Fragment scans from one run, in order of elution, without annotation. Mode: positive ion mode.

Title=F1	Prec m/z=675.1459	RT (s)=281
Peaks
658.070=18
657.255=19
657.059=28
656.238=16
656.125=59
655.123=52
638.203=43
619.011=16
615.183=26
613.139=33
612.124=14
585.133=58
584.117=87
583.111=28
566.025=13
553.919=16
538.786=14
525.089=16
513.085=20
512.037=19
496.022=15
447.950=17
446.847=13
445.956=24
445.286=18
444.911=90
443.882=100
429.924=21
415.864=35
413.004=16
387.724=13
383.865=15
357.960=18
356.913=15
343.980=19
283.971=23
$$$$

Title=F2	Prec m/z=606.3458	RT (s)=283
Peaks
590.015=7
589.104=20
588.840=7
588.085=27
587.866=12
587.092=36
586.160=12
585.964=37
581.876=7
578.293=10
575.934=7
574.178=7
558.968=11
551.159=11
542.072=8
525.678=11
513.953=8
496.889=12
495.838=8
489.179=14
487.904=7
487.147=7
467.491=7
457.928=8
443.887=15
435.897=8
426.866=7
416.983=7
410.470=55
409.932=100
400.985=10
391.866=10
378.934=15
377.810=13
307.897=7
232.116=7
$$$$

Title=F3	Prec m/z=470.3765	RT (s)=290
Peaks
453.053=28
452.092=100
451.115=3
450.055=4
435.069=23
434.094=89
424.073=2
417.069=8
416.086=23
407.095=6
406.109=27
404.085=2
398.095=5
391.162=2
390.123=6
389.082=13
388.103=51
373.147=7
372.130=18
370.162=5
338.054=3
311.167=2
310.045=6
308.039=3
298.035=4
295.984=3
293.982=2
292.090=2
280.035=6
278.002=2
264.036=5
262.037=3
252.071=3
245.080=2
244.070=3
226.067=6
$$$$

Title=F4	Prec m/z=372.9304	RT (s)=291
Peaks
355.936=9
354.977=36
354.027=22
353.004=22
337.014=22
336.024=8
335.065=16
325.013=8
324.836=14
324.064=5
312.924=11
283.866=5
280.887=6
256.923=20
254.878=7
229.038=57
212.113=10
211.036=100
195.084=5
193.991=6
193.006=56
190.991=6
189.022=7
175.000=20
167.075=7
163.031=6
157.008=6
153.038=13
151.033=28
147.000=23
133.028=48
131.005=10
127.081=6
119.089=5
117.027=10
109.026=7
$$$$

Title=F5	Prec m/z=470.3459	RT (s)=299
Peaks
453.920=7
452.970=41
452.042=100
451.030=76
449.992=22
435.858=5
435.008=37
434.082=72
432.989=11
425.092=5
423.913=7
421.999=5
416.934=6
415.981=27
406.002=22
395.332=7
390.040=8
388.982=6
388.108=29
382.911=6
380.908=7
375.787=7
373.052=9
372.015=13
367.916=6
354.099=5
334.078=9
320.999=5
310.885=8
310.077=8
301.011=7
295.977=5
291.930=11
290.936=7
287.977=8
279.991=8
$$$$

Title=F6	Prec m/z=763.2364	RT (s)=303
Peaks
745.246=19
743.832=5
743.144=5
734.268=5
733.205=6
732.214=6
727.176=11
715.132=6
698.248=6
671.063=5
663.318=5
636.051=5
618.709=5
618.028=5
582.002=6
535.065=6
501.124=5
499.067=11
497.104=6
469.019=5
424.979=8
412.972=26
412.004=6
410.967=100
409.894=17
408.931=60
406.880=5
405.852=5
395.004=5
392.917=45
375.932=6
374.935=69
373.862=8
372.977=7
372.009=5
371.039=7
$$$$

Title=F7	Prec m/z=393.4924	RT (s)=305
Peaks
377.117=27
376.935=65
375.340=20
374.922=87
374.022=57
373.168=16
364.979=23
363.003=12
357.084=11
356.043=23
346.980=100
336.023=21
331.033=16
329.022=13
327.990=7
327.053=11
323.147=18
321.868=16
321.028=12
316.865=9
309.928=7
305.008=19
302.897=11
269.022=12
268.176=15
267.006=18
250.925=32
249.914=9
249.043=9
248.022=7
246.897=14
243.928=7
234.991=10
181.960=8
168.935=8
166.975=11
$$$$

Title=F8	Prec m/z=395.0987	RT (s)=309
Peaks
393.008=9
391.741=2
378.292=3
377.966=9
377.013=32
376.119=4
375.918=2
374.964=10
367.054=3
364.963=10
362.988=4
359.055=4
358.042=3
357.066=3
347.965=18
346.976=100
341.022=2
333.084=2
307.959=2
306.932=10
301.036=2
295.834=2
281.935=2
272.959=2
268.240=2
262.959=2
257.016=6
251.804=2
251.017=15
239.928=3
234.989=7
228.115=2
207.123=5
166.986=3
148.920=2
138.873=4
$$$$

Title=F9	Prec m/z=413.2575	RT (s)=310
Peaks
396.130=6
395.917=12
394.961=21
394.160=13
393.956=22
392.979=100
386.897=7
384.866=4
381.058=5
376.958=8
375.968=7
369.115=4
368.916=4
368.005=4
363.893=5
352.948=5
351.898=6
348.982=4
346.053=7
338.985=8
337.091=4
322.981=12
308.005=4
300.023=5
286.931=3
266.934=9
259.928=4
254.989=5
244.061=7
243.852=10
239.993=3
209.017=5
204.928=3
178.948=4
156.959=3
145.115=3
$$$$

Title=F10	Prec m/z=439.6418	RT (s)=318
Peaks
423.209=5
423.025=9
421.990=35
421.003=100
420.132=8
404.042=8
403.074=30
402.179=4
392.890=4
390.882=5
381.136=5
374.923=4
351.070=4
347.135=6
322.990=4
311.082=7
292.977=4
287.076=4
282.969=7
281.981=5
268.932=78
266.919=7
254.930=8
250.897=23
236.945=8
234.947=4
223.903=5
222.993=8
220.928=36
206.923=9
204.975=9
189.158=5
186.947=6
178.077=4
177.002=6
175.002=14
$$$$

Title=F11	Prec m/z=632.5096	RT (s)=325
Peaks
615.209=25
614.232=100
613.202=3
612.221=10
597.224=7
596.222=13
594.171=1
587.220=2
586.208=3
579.124=2
578.203=5
569.294=1
568.208=2
542.096=1
499.991=1
445.008=1
443.954=2
427.023=1
389.070=2
388.034=3
352.006=1
$$$$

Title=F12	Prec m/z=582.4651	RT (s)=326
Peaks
564.162=1
563.086=1
562.173=2
516.996=1
472.114=18
471.088=100
470.160=3
360.088=4
359.030=19
350.026=1
342.109=3
341.023=6
323.036=2
246.063=4
245.064=2
244.049=2
227.161=1
$$$$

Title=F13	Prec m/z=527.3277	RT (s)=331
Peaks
511.024=7
510.032=16
509.136=56
508.028=11
507.169=3
498.585=3
491.087=6
483.028=3
480.049=8
479.069=14
466.154=3
460.989=3
453.968=11
453.025=30
447.011=3
434.902=6
425.022=7
407.021=6
398.897=6
398.012=22
397.001=74
380.984=7
380.010=25
378.982=11
371.042=4
360.147=3
346.040=6
334.992=3
301.994=16
300.972=100
282.932=17
281.001=8
246.911=5
226.953=12
198.959=3
170.958=19
$$$$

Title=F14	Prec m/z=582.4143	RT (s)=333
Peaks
565.233=3
565.059=8
564.180=19
563.153=30
562.113=22
558.803=3
546.148=4
545.156=10
544.146=8
535.191=3
527.160=6
526.297=4
522.054=6
508.061=4
500.094=4
490.964=3
490.074=5
482.117=4
472.036=21
471.103=100
470.257=3
468.054=6
452.976=5
447.023=5
445.994=4
433.881=3
386.969=3
359.018=12
355.997=8
355.039=7
353.986=16
352.987=10
352.723=3
341.007=10
246.015=5
244.977=3
$$$$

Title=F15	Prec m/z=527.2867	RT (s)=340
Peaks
511.095=8
510.085=20
509.862=11
509.052=37
508.050=43
507.136=51
490.251=10
480.972=18
480.134=9
479.007=10
466.930=17
466.006=8
462.899=9
412.058=9
411.092=32
403.460=14
396.984=11
392.817=11
387.963=11
383.922=10
382.940=100
380.882=12
364.925=33
362.868=23
361.966=77
316.974=25
307.843=11
300.983=18
282.866=14
281.092=8
266.018=11
264.988=96
264.000=12
263.048=45
235.010=29
157.079=11
$$$$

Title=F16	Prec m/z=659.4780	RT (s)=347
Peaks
642.218=82
641.235=24
641.037=100
640.328=23
640.161=85
639.285=18
639.078=56
623.094=18
611.462=15
606.063=17
605.147=29
598.160=32
583.214=17
582.063=19
569.956=19
566.055=18
546.178=15
544.055=16
539.151=16
525.116=23
523.284=19
522.178=36
505.990=24
504.047=29
499.023=15
497.103=16
496.081=21
485.953=20
484.085=15
481.053=15
431.898=18
431.021=16
362.145=15
340.890=47
337.148=17
333.034=30
$$$$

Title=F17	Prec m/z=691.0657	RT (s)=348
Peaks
674.072=10
673.295=12
673.128=46
672.265=56
671.305=14
671.119=28
659.121=13
657.288=10
656.128=10
629.130=11
627.260=12
617.462=11
605.232=21
597.053=9
583.049=10
580.164=9
576.843=9
562.206=14
559.092=9
527.137=11
517.659=9
494.080=27
493.100=100
465.073=21
464.019=44
431.030=39
380.982=11
380.016=9
379.002=60
378.019=14
364.099=9
363.142=20
353.958=12
334.900=18
267.010=61
222.014=11
$$$$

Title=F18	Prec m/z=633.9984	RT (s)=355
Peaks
617.251=30
616.263=100
615.263=15
614.271=39
599.226=10
598.242=18
596.195=5
589.318=2
588.227=2
586.213=4
580.199=5
571.238=2
570.272=4
569.174=2
568.237=3
553.216=2
552.223=3
538.202=3
534.122=2
509.157=3
508.179=12
496.190=2
474.159=2
458.031=5
439.973=4
430.053=12
414.048=4
411.988=2
408.049=3
390.072=4
388.057=2
383.964=2
372.057=4
369.975=2
353.965=2
324.000=2
$$$$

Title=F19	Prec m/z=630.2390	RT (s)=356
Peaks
614.034=2
613.218=32
612.235=100
611.294=3
611.054=5
610.233=11
595.235=3
594.184=9
586.108=2
585.307=3
585.091=2
584.260=10
583.462=2
582.132=2
567.155=2
566.223=8
548.239=2
510.047=3
504.115=2
486.242=2
482.163=3
469.029=2
460.029=6
458.018=10
442.966=3
442.008=26
439.952=3
403.962=4
401.991=2
399.956=2
386.927=3
385.930=12
383.998=2
381.026=5
322.054=2
253.899=2
$$$$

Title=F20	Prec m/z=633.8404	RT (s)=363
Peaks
617.238=7
616.260=29
615.218=32
614.215=100
613.233=56
599.267=2
598.230=8
597.202=3
596.210=5
595.092=2
588.185=2
586.250=7
585.206=4
583.936=1
580.183=1
570.194=2
569.269=2
568.299=2
567.181=1
536.177=2
534.109=1
506.071=2
461.017=4
459.972=1
459.044=2
458.064=3
443.972=5
443.003=6
441.966=4
430.001=4
414.013=2
404.998=1
388.040=9
387.009=4
385.978=1
370.046=4
$$$$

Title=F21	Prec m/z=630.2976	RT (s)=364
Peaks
613.178=27
612.200=100
611.247=1
610.173=3
602.226=1
594.151=2
585.229=6
584.178=14
567.148=3
566.181=4
549.203=2
460.061=7
458.167=1
442.980=8
441.953=42
413.967=1
404.963=1
404.063=2
398.139=1
387.034=4
385.992=13
375.925=1
278.044=2
$$$$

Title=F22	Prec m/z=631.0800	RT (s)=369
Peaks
614.214=100
613.225=26
612.211=83
604.240=2
602.287=3
596.177=6
595.147=2
594.252=5
586.228=16
585.263=5
584.209=12
578.167=2
576.229=1
568.265=6
566.228=5
534.164=1
462.066=3
460.017=7
443.980=31
442.954=5
441.980=28
441.018=1
425.972=2
414.025=1
412.110=1
404.019=2
400.082=2
397.998=2
387.992=16
387.020=2
385.973=7
378.059=2
370.054=8
359.985=2
322.023=4
300.078=1
$$$$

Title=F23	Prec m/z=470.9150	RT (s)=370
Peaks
454.991=10
454.074=92
453.052=65
452.023=100
451.046=35
437.215=7
436.078=31
435.049=79
434.028=52
432.987=17
424.878=12
418.146=17
417.056=31
405.031=12
391.068=13
390.022=23
389.008=7
371.089=8
313.056=10
302.016=67
299.989=18
297.946=16
295.940=11
286.003=10
284.040=13
277.952=8
268.017=14
263.948=12
256.080=11
253.928=12
250.038=11
245.018=10
244.018=14
226.031=13
223.925=9
145.997=29
$$$$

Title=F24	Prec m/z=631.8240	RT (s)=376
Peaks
615.236=18
614.254=100
613.249=21
612.225=66
602.221=1
597.242=1
596.246=4
595.230=2
594.141=3
587.247=3
586.234=8
585.258=3
584.202=4
578.168=2
568.318=3
566.132=1
548.140=1
461.998=1
460.013=6
454.102=1
443.999=9
442.965=4
441.980=22
406.005=3
404.024=2
388.956=2
388.014=8
387.058=3
385.980=5
378.067=1
370.075=2
366.931=1
321.987=1
277.829=1
226.074=1
217.978=1
$$$$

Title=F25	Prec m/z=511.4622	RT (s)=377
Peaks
494.985=2
494.094=50
493.069=8
492.080=3
490.999=6
480.140=6
479.106=2
466.102=3
465.076=5
464.017=2
462.184=2
461.997=2
458.928=3
453.756=2
450.041=3
448.931=2
448.064=2
381.926=2
347.001=12
346.026=89
345.199=3
317.164=2
302.245=3
302.015=4
300.988=24
299.804=2
273.081=5
266.123=11
265.022=100
263.724=2
248.025=10
246.995=50
220.011=5
219.034=33
166.039=14
147.959=2
$$$$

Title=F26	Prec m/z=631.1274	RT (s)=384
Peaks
614.200=20
613.184=32
612.233=100
610.278=1
603.312=2
602.259=2
596.215=2
595.209=1
594.240=5
586.179=2
585.223=5
584.226=15
567.217=2
566.239=3
548.183=1
461.020=2
460.031=10
443.961=4
443.004=10
441.977=47
423.933=1
404.063=3
388.006=3
386.963=2
386.025=12
368.040=2
360.080=1
322.002=1
$$$$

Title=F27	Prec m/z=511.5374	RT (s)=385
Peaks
494.148=14
493.089=9
492.076=4
491.843=2
490.985=9
481.081=12
480.077=100
479.161=2
474.156=2
466.030=2
463.023=5
462.042=8
450.977=2
444.082=2
439.020=3
391.015=2
382.027=3
381.023=8
368.012=3
365.872=2
363.920=3
362.917=2
349.978=3
346.047=15
330.960=2
311.843=2
303.013=2
302.004=4
300.959=17
282.965=3
266.044=2
264.996=23
247.925=2
247.032=12
227.101=2
219.007=5
$$$$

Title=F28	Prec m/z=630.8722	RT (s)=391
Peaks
614.193=36
613.219=28
612.220=100
611.265=3
602.243=2
596.289=2
595.094=1
594.168=3
586.237=4
585.166=4
584.176=14
568.157=4
567.265=2
566.258=4
552.129=2
548.243=2
536.194=2
476.055=2
461.952=3
461.083=2
459.951=7
458.150=2
444.036=6
442.995=8
441.943=36
435.988=2
424.035=2
406.012=1
397.955=2
387.981=4
386.963=4
386.010=9
370.075=2
331.950=2
320.009=3
301.015=2
$$$$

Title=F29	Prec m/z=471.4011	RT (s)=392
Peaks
455.012=5
454.078=19
453.085=52
451.970=10
451.061=8
438.931=2
437.067=4
436.039=2
435.061=4
434.116=2
432.829=2
426.060=5
425.101=27
418.959=6
407.030=2
397.058=5
383.053=2
358.108=5
340.960=2
313.078=16
312.053=100
301.963=3
300.975=15
299.987=2
294.053=19
284.065=8
256.073=5
254.990=12
246.009=6
245.035=60
244.088=2
228.085=2
227.075=9
226.058=5
199.015=11
153.069=2
$$$$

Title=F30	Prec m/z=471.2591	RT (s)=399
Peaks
454.084=10
453.052=44
452.070=100
451.027=15
442.106=10
441.523=3
437.033=4
436.053=4
435.040=9
434.064=12
433.009=6
426.959=3
425.121=6
407.077=3
357.915=3
312.079=14
302.087=3
300.986=9
299.995=35
294.105=3
284.036=3
282.987=6
282.007=16
263.994=5
254.980=3
253.990=16
245.937=5
245.047=6
244.041=25
238.008=6
236.043=7
227.025=5
226.015=18
209.049=3
192.035=5
151.960=3
$$$$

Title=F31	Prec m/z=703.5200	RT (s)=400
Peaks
701.457=5
686.317=8
686.078=8
685.237=25
684.302=6
684.182=20
683.915=5
683.253=19
674.146=7
668.212=8
665.156=6
658.117=6
657.085=5
649.199=9
641.019=8
632.276=5
613.341=5
613.156=10
603.962=5
603.262=5
589.121=5
554.200=6
478.071=23
477.033=100
474.820=5
459.027=14
446.943=6
439.021=7
428.066=10
427.085=46
421.966=5
421.063=8
390.949=5
351.861=5
312.077=17
248.986=5
$$$$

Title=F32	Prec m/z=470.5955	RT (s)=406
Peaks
454.084=10
453.042=57
452.086=43
451.025=46
450.111=18
436.939=5
435.031=27
433.986=11
432.959=25
426.154=7
425.080=22
424.030=5
416.949=5
415.020=11
407.142=7
400.040=6
358.000=6
356.895=4
340.015=7
313.122=12
312.081=100
300.988=15
299.977=9
295.054=5
294.078=6
282.041=6
255.031=8
254.084=5
245.040=35
244.018=8
237.946=6
235.952=4
226.036=6
211.037=12
209.020=7
154.154=7
$$$$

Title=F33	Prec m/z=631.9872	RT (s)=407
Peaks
615.251=30
614.215=100
613.188=46
612.247=53
596.195=8
595.176=9
594.172=6
586.208=5
585.141=4
529.114=7
528.094=17
459.950=3
459.087=3
457.974=9
444.026=4
442.988=17
439.991=20
424.933=11
414.050=6
407.018=6
405.970=7
404.962=36
389.005=7
387.980=17
386.993=64
369.922=9
368.988=19
351.972=4
328.832=5
323.974=5
284.008=4
234.923=14
225.974=4
209.131=5
190.995=6
188.935=6
$$$$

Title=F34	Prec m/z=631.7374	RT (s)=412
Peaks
615.151=5
614.221=100
613.208=28
612.205=64
611.201=8
600.177=3
596.199=10
595.142=4
594.200=19
593.184=3
586.260=2
585.823=2
585.314=4
584.136=7
578.253=2
577.137=2
571.287=3
568.190=3
462.059=4
458.102=3
456.058=3
444.005=5
443.013=3
441.970=5
440.056=6
438.005=3
425.977=3
405.968=2
404.974=3
404.008=2
387.982=3
386.966=4
386.040=3
369.984=6
274.042=2
202.939=10
$$$$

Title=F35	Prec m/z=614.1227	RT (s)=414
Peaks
597.158=30
596.197=100
595.310=6
595.140=23
594.189=59
586.211=10
579.157=6
578.975=6
578.172=20
577.201=8
569.026=8
568.281=13
567.966=6
566.241=6
551.229=8
550.120=6
548.153=6
532.128=10
521.168=8
477.986=6
460.001=7
443.991=20
441.987=23
434.976=13
427.014=4
425.995=6
408.035=6
400.027=9
388.989=4
387.988=17
385.903=6
374.743=4
369.981=6
368.989=4
368.025=7
331.878=4
$$$$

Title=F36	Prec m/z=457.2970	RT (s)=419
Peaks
440.094=23
439.079=100
438.777=5
438.035=6
437.041=22
422.135=5
421.084=26
420.074=6
419.016=13
412.127=11
411.077=47
408.995=4
402.992=4
393.063=6
383.040=7
359.065=6
358.015=18
313.139=4
311.981=9
303.034=4
299.099=5
298.027=53
287.934=4
287.003=34
285.092=3
283.050=4
281.083=4
280.069=7
242.072=3
241.024=32
232.043=7
231.057=67
229.044=3
213.129=5
212.934=10
185.114=8
$$$$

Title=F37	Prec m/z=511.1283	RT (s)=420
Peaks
494.035=13
492.996=10
492.033=7
491.313=3
491.085=26
484.180=4
481.079=11
480.044=6
479.049=4
478.106=4
475.980=4
475.050=7
473.010=5
467.993=4
466.996=4
465.089=5
457.459=3
452.029=31
451.067=100
450.067=4
447.090=4
431.077=4
429.042=9
409.939=7
382.853=4
380.006=4
366.895=5
347.117=5
346.058=5
344.986=3
325.026=4
284.885=4
283.026=6
265.071=3
250.928=4
198.992=3
$$$$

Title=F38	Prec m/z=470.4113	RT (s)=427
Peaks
453.073=24
452.063=100
450.071=2
443.160=2
442.122=12
435.071=4
434.036=10
425.104=2
424.034=4
406.095=2
388.101=1
300.972=5
299.986=40
283.033=2
281.987=12
265.014=1
263.975=6
255.049=1
254.050=17
245.023=4
244.058=30
238.074=10
237.045=2
236.027=9
227.101=3
226.064=21
220.047=1
218.027=1
209.020=3
208.099=2
192.029=3
191.046=2
180.027=2
163.061=1
152.012=2
151.063=1
$$$$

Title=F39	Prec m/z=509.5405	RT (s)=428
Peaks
492.107=2
491.046=7
489.003=2
482.102=22
481.097=100
480.459=2
479.095=1
472.806=1
465.066=8
464.038=21
462.983=2
462.083=1
438.930=2
437.924=3
411.002=26
410.002=96
409.396=4
409.092=1
389.958=2
365.967=2
364.994=6
363.016=6
362.012=22
346.971=5
346.073=23
316.962=2
312.021=5
310.982=6
301.101=2
300.918=7
284.027=1
283.042=9
263.037=3
247.020=2
235.033=2
219.066=4
$$$$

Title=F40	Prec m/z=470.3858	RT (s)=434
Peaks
453.131=3
453.009=27
452.065=100
451.012=14
450.070=13
443.062=2
442.152=11
434.986=5
434.079=9
425.043=2
424.077=5
412.961=3
407.060=3
338.976=2
301.008=4
299.995=38
282.942=2
281.976=12
263.998=7
255.087=3
253.958=13
245.012=5
244.009=33
237.958=7
235.993=7
227.041=6
226.054=22
218.015=2
209.049=3
208.863=3
208.004=2
193.076=3
192.012=3
191.032=6
174.011=3
152.052=2
$$$$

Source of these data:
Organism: Fungi
Instrument: amaZon X
Preparation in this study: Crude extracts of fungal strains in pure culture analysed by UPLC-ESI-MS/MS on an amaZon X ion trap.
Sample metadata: material: crude extract of pure fungal culture; setting: root endosphere isolate; method: UPLC-ESI-MS/MS, amaZon X
Title: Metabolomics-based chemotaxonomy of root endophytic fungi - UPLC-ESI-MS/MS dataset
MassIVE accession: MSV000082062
